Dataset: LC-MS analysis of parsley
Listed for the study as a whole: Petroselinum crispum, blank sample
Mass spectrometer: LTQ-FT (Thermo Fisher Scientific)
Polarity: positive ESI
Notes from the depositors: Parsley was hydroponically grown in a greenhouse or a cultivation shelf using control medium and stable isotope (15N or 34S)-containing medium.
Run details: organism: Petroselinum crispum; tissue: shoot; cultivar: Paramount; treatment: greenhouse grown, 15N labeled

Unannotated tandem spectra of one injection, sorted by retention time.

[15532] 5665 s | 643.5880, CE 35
237.1485 = 11
301.6707 = 12
325.0866 = 13
370.2556 = 14
421.4781 = 42
455.3383 = 12
495.5068 = 21
503.7231 = 14
508.5608 = 11
511.3080 = 15
555.4230 = 12
569.2020 = 14
585.5169 = 19
599.1521 = 19
607.8961 = 21
611.5295 = 11
625.3152 = 100
626.2090 = 21

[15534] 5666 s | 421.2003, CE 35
163.0627 = 10
177.0614 = 19
187.1729 = 10
201.0537 = 14
217.1364 = 12
219.0890 = 7
229.1628 = 8
233.1476 = 10
245.0722 = 54
247.1860 = 28
299.1830 = 25
317.2269 = 7
319.1834 = 15
337.2126 = 21
363.2964 = 7
385.1851 = 9
393.2076 = 11
403.1637 = 100

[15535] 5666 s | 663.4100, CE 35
267.2991 = 19
309.3467 = 13
333.1371 = 18
339.4017 = 16
395.0933 = 16
401.0535 = 12
471.2731 = 15
477.3675 = 17
487.3081 = 20
501.3695 = 50
503.2997 = 36
541.8807 = 14
551.2120 = 37
574.7462 = 13
603.4971 = 47
607.3640 = 73
627.3638 = 24
645.4724 = 100

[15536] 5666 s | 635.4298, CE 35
341.1336 = 41
351.8527 = 23
353.1780 = 16
439.1555 = 25
449.4871 = 17
469.4771 = 20
519.2036 = 18
528.0277 = 18
528.6720 = 47
529.3185 = 32
548.4046 = 14
574.5134 = 16
583.4982 = 16
592.2706 = 17
600.3266 = 35
601.0212 = 17
618.3079 = 100
619.3498 = 45

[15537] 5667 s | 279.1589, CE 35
148.9802 = 73
150.0605 = 78
165.1238 = 6
205.8444 = 100
221.2553 = 5
223.9798 = 10
243.8535 = 4
249.0308 = 13
261.9313 = 19
263.2814 = 5
265.0198 = 3
271.2791 = 4

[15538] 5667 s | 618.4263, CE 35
218.8726 = 13
222.1746 = 12
226.9654 = 12
255.1866 = 10
328.2990 = 12
329.0892 = 10
335.1939 = 13
414.4703 = 12
419.3339 = 9
459.5517 = 15
489.1039 = 11
491.3383 = 12
515.2897 = 9
550.7568 = 9
559.3344 = 16
583.4119 = 59
587.3073 = 12
601.2729 = 100

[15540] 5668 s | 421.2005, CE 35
163.0208 = 15
175.0318 = 7
176.9667 = 19
187.0374 = 9
201.1123 = 11
219.1407 = 11
229.0310 = 13
233.1344 = 14
244.9950 = 64
247.1497 = 24
261.1211 = 14
299.1094 = 37
317.1825 = 8
319.2612 = 14
337.1724 = 21
375.2906 = 8
393.2297 = 8
403.1526 = 100

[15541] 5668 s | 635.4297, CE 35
195.0397 = 16
247.0352 = 20
251.1609 = 17
307.1465 = 27
322.9520 = 18
340.8747 = 45
354.8367 = 30
422.1430 = 22
439.1757 = 54
500.9387 = 22
528.5867 = 100
529.2324 = 60
536.6494 = 39
545.6779 = 18
590.9572 = 17
592.4794 = 17
618.3923 = 96
619.0754 = 36

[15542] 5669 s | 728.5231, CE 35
229.0216 = 13
231.1859 = 9
266.9287 = 9
271.1122 = 13
321.1602 = 11
411.3605 = 8
440.4309 = 10
513.3035 = 32
531.4697 = 56
549.2783 = 16
571.2195 = 10
599.4765 = 100
606.4646 = 9
692.9810 = 11
696.1656 = 13
709.8090 = 17
710.5895 = 18
711.2680 = 33

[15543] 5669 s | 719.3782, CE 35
223.0556 = 23
245.0829 = 30
355.3038 = 25
409.4636 = 29
469.2814 = 45
475.4740 = 100
499.5182 = 25
507.3608 = 80
555.4413 = 23
585.3140 = 23
624.9803 = 22
631.5679 = 24
645.5012 = 23
659.0617 = 33
673.5334 = 29
683.3687 = 64
700.7081 = 86
701.7225 = 25

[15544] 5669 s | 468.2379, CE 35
193.2036 = 18
225.0290 = 9
237.2075 = 23
261.0516 = 9
281.1135 = 9
283.2965 = 14
305.2635 = 53
336.9616 = 9
353.0692 = 12
369.0902 = 14
395.1897 = 24
409.3429 = 51
411.4135 = 16
413.2460 = 19
423.4335 = 15
425.2505 = 23
432.7411 = 11
451.2526 = 100

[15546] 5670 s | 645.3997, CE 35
251.2077 = 5
269.1827 = 10
339.2382 = 10
341.2169 = 11
359.3550 = 15
376.9470 = 5
395.1566 = 8
397.2217 = 6
415.2098 = 14
433.2640 = 16
503.2654 = 5
535.3827 = 5
553.4271 = 5
559.4391 = 5
587.1687 = 10
609.3156 = 29
626.7857 = 13
627.4415 = 100

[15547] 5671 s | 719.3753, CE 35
345.3160 = 15
375.3436 = 31
393.4673 = 19
443.2912 = 16
460.7860 = 27
465.4630 = 19
469.2367 = 27
475.4561 = 100
503.2951 = 18
507.2329 = 67
545.4199 = 15
549.4037 = 18
584.9664 = 18
631.4214 = 15
659.6011 = 40
660.9885 = 21
700.8693 = 94
701.9010 = 31

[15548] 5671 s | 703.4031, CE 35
453.2407 = 29
491.2923 = 100

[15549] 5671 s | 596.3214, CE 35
184.9793 = 16
250.9786 = 15
283.3238 = 16
286.8997 = 20
302.0439 = 31
325.3249 = 23
350.2686 = 28
401.9845 = 22
463.7027 = 23
470.0699 = 19
536.2621 = 24
537.1955 = 25
538.2323 = 24
550.3974 = 23
560.4689 = 53
561.3740 = 30
577.7154 = 18
578.6895 = 100

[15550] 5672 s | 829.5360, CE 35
271.2499 = 6
393.2042 = 5
424.0367 = 7
439.0825 = 8
495.1913 = 14
503.5468 = 14
513.1721 = 8
521.5976 = 8
535.1293 = 8
549.5728 = 15
653.6682 = 8
663.3355 = 5
676.6360 = 8
698.7363 = 11
747.0157 = 6
752.2624 = 12
797.4557 = 100
811.6390 = 15

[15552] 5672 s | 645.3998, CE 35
225.0434 = 4
269.2381 = 7
305.2845 = 5
307.1941 = 4
323.1865 = 5
339.2408 = 6
341.2230 = 14
359.2773 = 8
361.3208 = 4
395.3076 = 5
415.1941 = 10
433.1501 = 15
501.2158 = 6
553.2288 = 5
571.6058 = 5
591.5064 = 8
609.4399 = 24
627.3046 = 100

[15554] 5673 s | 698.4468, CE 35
235.2667 = 6
433.2239 = 9
501.2645 = 16
502.3359 = 50
503.3839 = 100
514.3264 = 7
520.4861 = 5
525.2241 = 5
554.4153 = 5
626.2488 = 10
629.2939 = 16
633.2381 = 10
642.4628 = 7
646.7514 = 22
647.4913 = 50
664.2280 = 11
665.1301 = 29
682.2034 = 16

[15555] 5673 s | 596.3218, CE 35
253.1841 = 16
267.1166 = 20
300.7236 = 22
302.1179 = 74
322.3578 = 17
380.3855 = 17
397.0916 = 20
408.3402 = 21
434.4890 = 18
464.2858 = 29
503.3079 = 26
522.2224 = 37
533.4252 = 20
536.3882 = 20
560.7999 = 42
565.3854 = 58
577.6137 = 45
578.4260 = 100

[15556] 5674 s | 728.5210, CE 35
352.2227 = 13
354.1982 = 12
439.6649 = 18
455.5092 = 17
468.5349 = 12
495.3260 = 13
513.3615 = 58
520.5104 = 22
531.4804 = 77
549.4886 = 12
598.4305 = 12
599.5220 = 95
643.6516 = 14
667.5480 = 13
668.3078 = 24
693.3380 = 13
710.6254 = 100
711.5028 = 12

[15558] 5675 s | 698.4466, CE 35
307.1970 = 3
409.4335 = 3
483.3460 = 7
501.4151 = 100
627.4485 = 3
645.3677 = 43
662.8221 = 5
663.4490 = 8

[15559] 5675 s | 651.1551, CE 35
271.1143 = 100
433.1660 = 6
475.0895 = 4
519.0967 = 66
565.1888 = 5

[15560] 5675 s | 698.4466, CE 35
366.2633 = 6
369.1330 = 7
396.3608 = 5
425.2394 = 6
474.8090 = 12
485.5393 = 7
501.3448 = 32
502.3607 = 16
503.3920 = 100
521.4243 = 10
570.6260 = 5
635.0547 = 6
638.7583 = 5
647.3520 = 89
654.2491 = 9
665.1448 = 35
681.7680 = 10
682.4139 = 8

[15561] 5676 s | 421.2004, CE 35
162.9934 = 11
177.0469 = 11
178.0491 = 8
202.0302 = 8
220.1213 = 9
233.0436 = 12
245.0329 = 37
246.0563 = 27
247.1122 = 19
248.2290 = 12
299.0787 = 15
300.2258 = 21
320.2744 = 12
338.1803 = 20
386.0801 = 10
394.3839 = 10
403.3901 = 31
404.2185 = 100

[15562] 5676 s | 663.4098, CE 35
252.2362 = 13
334.3304 = 20
343.2740 = 18
425.4928 = 18
431.0883 = 13
450.2834 = 14
467.2208 = 15
472.1924 = 15
488.3423 = 15
502.5483 = 46
503.2855 = 13
568.8028 = 29
607.7618 = 40
608.5158 = 35
615.5632 = 13
628.6984 = 42
645.7588 = 24
646.4326 = 100

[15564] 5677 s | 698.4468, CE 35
307.2157 = 3
409.4331 = 4
483.5121 = 7
501.4362 = 100
627.3806 = 3
645.3181 = 40
663.2475 = 10

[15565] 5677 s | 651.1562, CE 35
271.0312 = 100
432.9626 = 6
519.1470 = 61
565.1482 = 5
633.0767 = 3

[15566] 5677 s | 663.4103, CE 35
367.0945 = 22
418.4020 = 36
449.2495 = 28
467.1063 = 41
502.3954 = 76
504.4019 = 80
509.5006 = 19
520.4789 = 35
551.5472 = 40
552.3030 = 22
592.5461 = 38
604.4138 = 28
608.2895 = 56
610.3090 = 22
628.2433 = 45
628.9482 = 25
646.3117 = 100
647.0681 = 26

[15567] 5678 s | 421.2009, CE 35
164.0274 = 9
177.0502 = 17
178.0893 = 7
201.2541 = 7
230.2176 = 10
233.1799 = 9
244.9645 = 33
246.0576 = 32
247.1498 = 9
248.1060 = 12
299.1138 = 9
300.1840 = 13
320.1691 = 13
338.1684 = 23
386.2751 = 9
394.1400 = 8
403.2626 = 17
404.2288 = 100

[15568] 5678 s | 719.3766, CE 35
245.9110 = 20
307.3328 = 22
340.8568 = 23
429.4949 = 21
449.1750 = 28
469.1987 = 100
475.2915 = 58
476.5368 = 38
491.9769 = 43
507.2936 = 97
508.1649 = 38
631.3951 = 25
660.5359 = 25
661.5640 = 36
675.7031 = 22
684.6385 = 25
701.4068 = 72
702.7121 = 47
